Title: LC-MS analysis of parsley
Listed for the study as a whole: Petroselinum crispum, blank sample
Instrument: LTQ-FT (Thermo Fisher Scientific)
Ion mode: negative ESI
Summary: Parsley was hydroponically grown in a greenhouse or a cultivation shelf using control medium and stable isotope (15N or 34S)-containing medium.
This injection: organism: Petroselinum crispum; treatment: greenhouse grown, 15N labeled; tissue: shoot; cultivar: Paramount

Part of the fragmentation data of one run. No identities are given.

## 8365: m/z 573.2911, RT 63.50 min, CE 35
253.1524 7
254.2323 3
273.3373 3
291.2678 61
399.2310 3
455.2281 3
511.1567 6
513.3970 3
516.3691 3
527.1389 100
529.3204 17
541.2571 4
544.9879 3
555.3618 9

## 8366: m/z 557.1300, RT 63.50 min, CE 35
350.2264 2
389.3395 2
472.1689 2
481.2349 2
513.1603 37
514.1495 100
535.6448 12
536.2515 3
539.5283 10
540.4704 2

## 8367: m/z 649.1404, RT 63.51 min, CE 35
398.3716 9
471.2837 10
489.1564 11
505.3339 7
575.1679 18
589.0623 10
591.3040 9
605.0068 14
606.6250 27
607.2696 100
615.3464 9
619.1219 9
633.2602 39
636.3997 12

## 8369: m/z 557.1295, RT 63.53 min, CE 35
513.1027 100

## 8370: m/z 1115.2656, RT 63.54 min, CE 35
659.0862 5
795.3661 28
838.8081 18
839.4742 42
840.5311 15
883.3347 6
985.5825 45
1027.0400 100
1035.4673 6
1070.9285 46
1071.5911 15
1079.5691 15
1083.0171 6
1097.4919 51

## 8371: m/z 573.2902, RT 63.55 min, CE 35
253.1075 11
291.3139 91
320.7933 5
399.4611 5
429.4352 9
445.3296 6
447.1833 9
497.4162 10
507.0961 5
514.8471 6
527.0687 100
529.0963 20
545.5698 4
555.1971 17

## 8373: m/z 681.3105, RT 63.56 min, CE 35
431.1512 6
444.4764 4
537.8598 5
563.3911 7
605.6531 15
609.3903 6
619.3917 6
621.3875 8
635.2061 6
637.1727 100
649.2883 8
660.9236 5
663.1432 20
665.4618 4

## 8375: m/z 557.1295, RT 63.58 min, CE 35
471.1562 3
513.0235 100
535.0737 5

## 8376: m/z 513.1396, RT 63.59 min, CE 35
163.0267 36
291.0318 7
325.1615 4
328.9480 2
349.1264 100
367.2227 16
409.1129 4
445.1550 3
453.3508 12
466.9263 10
469.2377 62
471.1957 7
491.1708 6
494.4160 3

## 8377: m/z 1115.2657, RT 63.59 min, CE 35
659.1544 4
676.9671 4
795.4753 6
838.5175 5
839.4750 100
840.3467 3
935.5226 3
985.3831 35
1020.6060 3
1027.1698 32
1053.4829 3
1071.1167 31
1096.9595 36
1097.6678 10

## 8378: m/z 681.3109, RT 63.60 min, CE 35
387.3616 5
477.2659 7
505.1483 9
517.1132 5
601.5404 7
604.2785 5
605.0334 6
621.4953 7
635.1972 14
636.7413 11
637.3517 100
645.5377 7
649.2051 13
660.2647 8

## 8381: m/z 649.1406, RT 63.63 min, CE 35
605.1755 100

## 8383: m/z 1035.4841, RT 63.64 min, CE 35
309.1292 100
310.1380 10
360.0774 6
491.3002 5
870.8909 5
906.3391 11
956.4144 6
973.3401 9
974.3853 72
982.5206 8
999.3647 15
1000.5001 24
1018.1448 77
1018.8030 9

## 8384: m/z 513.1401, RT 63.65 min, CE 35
162.9656 57
289.1776 6
291.1795 13
306.8964 4
325.0423 4
333.3852 4
349.1213 100
367.0884 11
469.2107 42
471.4150 6
484.3250 4
494.6994 6
495.3376 4
498.3495 4

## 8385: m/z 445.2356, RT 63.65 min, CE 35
277.2428 100
381.1614 8
399.3691 4
401.2934 4
427.2581 3

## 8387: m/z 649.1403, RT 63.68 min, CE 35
605.1472 100
616.7734 3
631.2572 3

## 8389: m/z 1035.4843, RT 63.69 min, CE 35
309.0985 70
310.0322 27
377.1319 6
698.7039 5
724.4866 16
844.5500 4
870.3776 8
906.6158 6
956.2484 11
959.7494 4
974.3901 53
1000.4653 31
1003.8811 4
1018.3560 100

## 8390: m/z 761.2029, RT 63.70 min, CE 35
409.1703 12
427.2558 34
453.2826 6
469.1655 13
491.1746 7
509.2842 21
570.5916 9
571.2342 75
573.2365 70
615.1537 100
617.0872 34
655.1749 21
716.9271 20
717.5322 9

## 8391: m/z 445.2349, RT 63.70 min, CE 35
184.9834 3
277.2364 100
381.0576 8
401.2276 4
427.3417 3

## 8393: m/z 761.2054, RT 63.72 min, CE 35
409.1948 18
427.2953 75
451.1251 8
453.1976 8
469.1712 9
509.2202 16
571.1675 74
573.2652 81
615.1343 100
617.1231 38
655.1888 33
658.9218 7
699.0434 4
717.1039 31

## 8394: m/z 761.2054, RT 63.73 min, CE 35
410.2560 16
427.4235 32
571.1834 44
572.1420 67
573.2643 43
574.3950 56
615.3890 36
616.1976 100
618.1811 58
656.1914 27
659.9883 16
700.1469 21
717.1400 20
718.1137 29

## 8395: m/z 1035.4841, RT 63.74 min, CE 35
309.1965 16
311.1260 32
587.3943 34
605.3927 59
812.0179 29
845.3527 27
875.3533 22
910.7362 16
957.1554 34
975.2057 51
992.8706 21
1001.4530 61
1015.8541 29
1019.4553 100

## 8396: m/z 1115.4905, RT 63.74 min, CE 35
702.7824 2
795.3527 13
839.3298 100
840.1042 3
927.5081 2
941.4066 7
985.2122 29
985.8391 3
1027.0840 42
1028.8619 3
1053.3726 2
1071.0603 28
1079.1221 3
1097.3347 38

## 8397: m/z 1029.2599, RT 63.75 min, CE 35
325.0400 4
539.4194 5
605.1965 4
821.1689 12
909.3418 5
930.5508 5
932.8953 8
938.6005 4
943.5497 9
950.4989 4
960.4551 4
966.9397 6
970.9653 7
985.0757 100

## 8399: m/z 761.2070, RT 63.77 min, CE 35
427.2244 42
428.1897 37
510.2430 18
571.1088 30
572.1763 74
573.1455 26
574.2234 100
615.1916 30
616.1896 98
617.2225 28
618.1635 39
656.2258 32
660.0445 16
718.2469 37

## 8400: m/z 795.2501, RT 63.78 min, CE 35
513.4006 4
563.1555 12
565.2936 6
607.0660 6
627.4590 4
731.0695 19
735.5470 7
749.5822 6
750.6093 23
751.3906 100
756.6170 4
765.3428 4
772.7855 9
777.2748 11

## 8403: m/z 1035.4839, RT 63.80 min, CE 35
293.1754 45
309.0894 100
472.2405 41
490.1107 23
587.2510 59
605.2101 56
869.2504 45
891.6671 48
925.2817 35
956.9617 84
975.5122 41
993.4515 59
1001.4830 23
1007.3043 30

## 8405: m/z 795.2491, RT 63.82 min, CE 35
525.3965 3
563.3537 3
730.9578 6
751.1733 100
777.2636 3

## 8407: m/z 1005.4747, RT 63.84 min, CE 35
291.2582 9
308.9160 100
587.1257 8
629.2890 4
870.4368 4
892.8196 4
943.3735 12
957.2780 3
960.9116 16
961.6178 13
973.4851 3
975.1226 4
985.6792 13
987.3201 28

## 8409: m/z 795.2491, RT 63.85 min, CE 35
661.2458 3
690.2261 4
710.0190 3
736.2834 2
749.2758 2
752.2819 100
778.3590 4

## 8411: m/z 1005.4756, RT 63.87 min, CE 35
291.0665 4
309.2216 100
593.4674 4
829.4956 5
917.2365 3
943.4541 25
966.1187 6
973.1024 2
985.9746 5
987.3926 33

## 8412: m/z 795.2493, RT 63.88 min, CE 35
393.6784 2
451.3559 2
562.8649 2
564.4374 3
605.1412 4
655.2006 3
735.4885 2
736.2983 3
749.3901 2
752.3164 100
753.8124 4
759.0493 3
773.8249 4

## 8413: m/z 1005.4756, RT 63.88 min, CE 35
291.1967 5
309.0679 100
309.9956 26
545.2982 3
818.2200 4
926.0551 3
944.5083 25
961.9053 3
968.5273 2
987.5516 2
988.1857 37

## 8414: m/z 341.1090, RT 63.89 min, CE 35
112.9333 21
118.9954 11
130.9336 5
143.0122 16
160.9206 12
174.9886 8
178.9937 100
235.0976 9
253.2708 4
279.0137 4
295.1076 8
296.8456 13
313.2050 13
323.2403 23

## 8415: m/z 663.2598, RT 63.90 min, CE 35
244.9908 4
261.0933 3
263.1097 3
339.0519 3
569.2119 3
587.1708 100
617.3249 4
619.1436 5
631.2475 56
645.2679 6

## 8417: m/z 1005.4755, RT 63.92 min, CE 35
292.0808 3
308.1882 4
309.1402 100
310.0762 34
700.5075 2
875.9791 4
918.5112 7
930.1465 3
944.1401 16
944.8196 2
962.2642 7
966.2527 3
986.0103 16
988.1538 31

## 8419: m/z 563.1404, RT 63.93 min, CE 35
269.0696 100
311.1011 3
418.3663 5
431.2427 16
443.1055 7
460.3224 2

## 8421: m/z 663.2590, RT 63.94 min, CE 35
245.0543 5
261.1434 4
263.0310 8
317.2784 2
339.2172 2
487.5793 2
569.2274 2
587.2659 100
619.2794 3
630.5910 6
631.2073 58
645.3088 4

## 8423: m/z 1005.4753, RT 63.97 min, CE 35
308.9689 100
310.0767 40
311.1169 78
427.5108 4
431.3912 4
563.1937 9
585.5721 4
689.0023 3
769.4752 11
815.2267 3
875.5046 4
945.2728 6
963.3108 16
989.4467 41

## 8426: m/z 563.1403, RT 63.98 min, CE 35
269.0746 100
311.1162 4
418.2260 6
431.1625 21
443.1064 5
460.2570 2

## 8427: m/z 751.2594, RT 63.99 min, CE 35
268.9892 100
311.2274 4
443.2554 5
545.2943 11
563.2528 9
587.2656 6
601.2603 4
619.3321 51
705.1761 2
728.6263 4
733.1000 2

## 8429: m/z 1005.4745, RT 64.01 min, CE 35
309.0567 100
310.0915 20
311.1252 70
545.1597 7
563.1589 11
587.2075 10
791.4546 8
890.1163 6
919.3422 6
945.5699 27
963.3684 8
971.0122 10
988.2902 32
989.2305 25

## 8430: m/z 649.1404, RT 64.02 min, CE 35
435.3087 3
491.0853 4
492.0989 8
548.1616 3
570.3339 3
574.2259 4
591.5672 3
603.5668 5
604.3549 5
606.1796 100
618.2032 3
619.6257 3
631.3168 10
632.2811 69

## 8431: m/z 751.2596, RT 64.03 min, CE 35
268.9667 100
311.1188 3
443.1274 3
545.1948 10
563.2706 6
587.1298 2
601.3539 2
619.2764 41
704.7285 4
728.8381 12
733.1984 3

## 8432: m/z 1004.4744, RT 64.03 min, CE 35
308.1268 100
545.0682 3
823.9329 5
937.5153 7
942.5354 12
957.5695 4
985.9984 16

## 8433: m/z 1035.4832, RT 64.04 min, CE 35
309.1713 100
333.1552 11
473.0453 38
502.8730 18
701.8683 9
705.8558 8
741.5613 13
879.3896 8
955.4642 9
973.2766 82
981.4409 21
991.1829 8
1015.8544 16
1017.2825 64

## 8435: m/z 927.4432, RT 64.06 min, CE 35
309.1664 16
327.2086 46
353.1015 4
545.2197 21
563.3519 8
589.1061 8
695.2983 6
777.5397 5
795.3519 17
821.2761 77
839.3769 100
865.3289 6
883.2415 26
909.3346 97

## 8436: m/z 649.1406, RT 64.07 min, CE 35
314.2837 3
393.3681 2
492.0530 11
587.2545 6
589.5462 2
605.0781 21
606.2918 100
614.1175 4
618.3668 4
631.1251 17
632.2623 56

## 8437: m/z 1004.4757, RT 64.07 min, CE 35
290.1175 2
308.1575 100
705.5361 4
812.9053 3
852.5520 5
864.9589 2
868.4456 4
893.5870 5
899.3818 10
908.2588 4
915.4319 5
917.4736 5
960.3094 13
986.4515 18

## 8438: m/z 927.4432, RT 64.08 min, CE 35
309.2094 12
327.2334 45
328.2960 22
545.1506 12
546.3568 18
796.1516 12
821.8573 26
822.5392 62
839.5474 17
840.3568 100
866.3144 8
884.3486 26
909.7194 13
910.4368 92

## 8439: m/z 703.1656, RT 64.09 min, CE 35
451.1926 4
615.2863 4
617.1975 12
659.0530 100

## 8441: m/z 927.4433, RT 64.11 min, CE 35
309.2323 15
327.2056 38
353.2920 5
545.3795 25
563.3740 10
589.3111 6
677.4528 4
695.4109 7
795.3745 11
821.3485 58
839.2990 100
865.4073 8
883.3808 25
909.2978 77

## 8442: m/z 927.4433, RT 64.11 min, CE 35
309.2034 12
327.1957 40
328.1679 22
545.3038 14
546.3858 15
796.3848 10
821.3359 13
822.3589 77
839.5326 39
840.4216 100
866.4897 10
884.3702 24
909.5266 24
910.4205 84

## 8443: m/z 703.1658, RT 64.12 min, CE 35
451.2372 8
615.1151 3
616.5872 3
617.2080 7
659.0140 100

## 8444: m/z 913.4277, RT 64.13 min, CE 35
459.3097 12
477.2007 5
565.0607 3
709.3511 4
797.3294 100
825.2599 8
869.4344 7
895.3343 3

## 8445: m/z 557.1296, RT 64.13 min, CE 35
349.1912 2
471.1996 3
513.0977 100

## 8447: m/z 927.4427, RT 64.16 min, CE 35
327.1909 20
328.2456 16
329.1877 15
546.2874 9
547.3284 19
591.1878 7
797.4463 8
822.7036 10
823.4527 59
840.9191 45
841.5396 81
867.4720 11
885.3771 21
911.4041 100

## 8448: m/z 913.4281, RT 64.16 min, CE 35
459.1764 11
477.2196 5
709.2803 3
797.3878 100
798.4024 2
825.3557 11
869.3522 11
895.2311 5

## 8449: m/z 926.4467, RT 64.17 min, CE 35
309.1538 21
326.1243 28
327.2445 24
544.2120 11
545.3318 9
562.2210 13
563.3536 10
795.2755 9
820.3995 40
821.3483 35
838.3414 66
839.3401 61
882.2936 25
908.3018 100

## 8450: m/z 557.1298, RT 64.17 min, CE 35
471.1365 3
513.1559 100

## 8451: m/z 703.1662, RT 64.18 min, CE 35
451.2532 3
452.1825 3
617.9142 7
641.5883 3
659.2161 19
660.1661 100

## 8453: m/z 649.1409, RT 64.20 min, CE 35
603.7894 2
605.2707 100
630.3294 4
631.2717 15

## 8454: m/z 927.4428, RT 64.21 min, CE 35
327.1796 19
328.2457 14
329.2067 16
546.3168 10
547.3335 15
565.3051 9
797.4579 12
823.4794 78
840.8307 38
841.4494 84
867.4865 12
885.3857 31
910.7404 9
911.3569 100

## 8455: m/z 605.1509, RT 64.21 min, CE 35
269.0482 100
311.1866 4
443.2502 6
473.1559 33
545.2844 29
563.1511 63

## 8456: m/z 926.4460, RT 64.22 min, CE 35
308.2477 7
309.3193 14
326.2156 29
327.3486 17
544.2567 10
545.3389 10
562.2178 10
794.3764 7
820.3892 45
821.3559 33
838.3281 63
839.4515 46
882.2664 25
908.3159 100

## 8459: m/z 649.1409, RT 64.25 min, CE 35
491.2170 4
605.1744 100
631.1161 6

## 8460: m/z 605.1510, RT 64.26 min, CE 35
269.1492 100
311.1562 4
443.2006 5
455.1074 2
473.2313 28
545.2364 30
563.1967 64

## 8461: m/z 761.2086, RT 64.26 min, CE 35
409.1725 15
427.2745 61
453.2762 7
469.1906 22
509.2460 15
570.6457 7
571.2617 80
573.2380 81
585.2831 16
615.2009 100
616.9980 52
655.1705 34
659.2919 8
717.1816 31

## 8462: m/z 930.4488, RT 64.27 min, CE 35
327.2654 9
328.1747 15
329.1897 19
330.2936 14
548.2225 8
565.5004 7
823.7468 23
824.5275 62
840.5209 11
841.8365 33
842.4666 89
868.1939 12
886.4246 24
912.4096 100

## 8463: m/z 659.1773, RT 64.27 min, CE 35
330.9487 3
391.1466 5
451.2534 100
495.2525 7
513.1798 6
614.7021 4
615.3027 32
627.0496 5

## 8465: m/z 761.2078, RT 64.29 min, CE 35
409.2153 13
427.1115 42
451.1900 10
453.3861 4
469.3983 16
509.2187 13
571.1285 58
573.2426 63
585.3131 8
597.3658 5
615.1542 100
616.9935 33
655.3525 17
716.9820 17

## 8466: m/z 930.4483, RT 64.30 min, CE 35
327.2736 10
328.2610 13
329.2244 27
330.3198 15
547.3735 10
548.2535 14
680.3564 10
797.9910 15
824.4332 63
841.7614 50
842.5280 100
886.2991 25
911.8271 11
912.4886 83

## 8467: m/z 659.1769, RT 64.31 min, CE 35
451.1974 100
495.1307 6
513.0237 3
555.1379 2
615.2755 33
640.7104 3

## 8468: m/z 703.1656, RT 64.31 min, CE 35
619.2068 7
659.1734 5
661.1108 100

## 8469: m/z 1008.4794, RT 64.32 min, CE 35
309.0961 100
310.3739 42
311.2687 48
311.9661 11
494.1028 12
551.3798 13
563.3577 30
677.6005 27
872.0973 10
911.5831 10
946.6995 32
952.3779 39
964.0361 34
990.3148 82

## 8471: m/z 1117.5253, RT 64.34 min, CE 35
327.2496 11
707.3420 12
733.1593 5
751.3787 5
967.3636 7
985.5078 14
997.3533 7
1011.4453 54
1029.4122 100
1030.3220 5
1055.4950 5
1073.4136 35
1098.5577 6
1099.4941 96

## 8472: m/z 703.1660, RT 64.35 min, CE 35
453.2333 2
619.2042 4
658.8351 2
659.8785 4
661.2091 100
673.1506 3
687.1006 2

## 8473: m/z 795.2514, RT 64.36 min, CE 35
225.1526 8
545.1104 4
563.1798 8
587.0853 8
666.8912 7
699.3398 8
704.9979 6
711.0300 8
728.9032 5
730.9941 44
748.9168 21
751.1939 100
772.6512 17
776.8865 11

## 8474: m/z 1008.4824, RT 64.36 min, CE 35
309.2362 21
310.1974 36
310.9555 100
312.2342 25
414.1663 8
563.2155 27
678.4147 24
874.4641 9
915.8550 21
944.2118 14
946.1923 19
967.7842 17
978.4968 32
990.3676 36

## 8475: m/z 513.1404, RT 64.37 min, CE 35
163.0539 54
291.1396 8
307.1216 4
349.2003 100
366.9189 3
411.1883 4
418.0336 3
453.2684 4
467.3646 8
469.0053 46
483.2938 3
490.9671 3
495.3874 15
496.0817 4

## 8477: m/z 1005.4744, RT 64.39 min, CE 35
290.9190 3
308.0352 9
309.2006 100
943.4022 3
987.3489 16

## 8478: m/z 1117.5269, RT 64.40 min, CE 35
327.3092 8
415.2712 4
707.3142 13
725.3928 9
733.3249 4
839.1846 5
967.3452 4
985.5051 14
1011.4021 62
1029.3965 100
1055.3430 6
1072.8706 5
1073.6035 21
1099.3098 86

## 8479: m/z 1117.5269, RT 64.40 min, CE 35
327.1853 9
621.6096 3
707.3251 7
708.2249 4
985.9753 7
986.6880 6
1011.4802 20
1012.4214 53
1029.7903 25
1030.5909 68
1056.5282 11
1074.4845 32
1099.3444 12
1100.4313 100

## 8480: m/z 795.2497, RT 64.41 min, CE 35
452.5413 4
587.1370 4
641.5916 4
643.3585 4
660.9885 6
707.0992 3
709.1663 4
730.9807 20
733.3675 3
749.0627 3
751.2510 100
756.5815 7
772.7729 12
777.1384 11

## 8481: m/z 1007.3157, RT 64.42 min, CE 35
291.1480 7
292.8621 3
308.3579 8
309.0653 100
310.1012 43
311.2251 6
545.3850 21
905.5342 4
944.5275 15
945.4312 3
951.2994 4
953.3628 3
988.2905 35
989.4624 11

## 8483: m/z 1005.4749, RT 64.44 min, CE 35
291.1658 3
309.1984 100
712.2408 2
825.1318 2
943.3812 7
985.6216 3
986.6644 4
987.3491 14

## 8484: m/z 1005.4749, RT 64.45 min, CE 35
307.9093 2
309.0928 100
310.1427 36
513.1680 3
696.4191 3
858.4069 3
926.6257 3
930.5345 2
944.4088 16
985.8413 10
986.7119 3
988.3231 14

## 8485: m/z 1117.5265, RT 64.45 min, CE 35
327.2719 8
328.2640 5
707.3337 8
708.3579 12
752.3944 6
986.4812 10
1011.3376 10
1012.3987 78
1029.5338 16
1030.4607 100
1056.5508 14
1074.4163 37
1099.2472 12
1100.4703 98

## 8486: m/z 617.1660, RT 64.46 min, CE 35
289.1046 3
405.1734 2
409.1472 100
423.2337 4
453.2849 15
470.7017 4
471.3402 3
529.3202 2
555.2313 2
573.2448 63
599.0123 4

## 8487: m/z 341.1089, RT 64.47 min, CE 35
113.0340 25
118.9162 14
143.0601 17
161.0773 19
178.9376 100
235.2115 6
253.2602 5
279.2824 10
281.2657 6
297.0244 28
322.3193 15
323.3035 46
325.2675 8
326.1149 14

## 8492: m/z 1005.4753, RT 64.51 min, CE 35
292.2699 14
309.1081 100
310.1689 53
452.0131 15
696.3281 17
784.5607 8
828.0420 12
876.3972 7
918.5895 9
944.3546 10
962.1680 8
986.3101 10
987.0688 7
988.1124 23
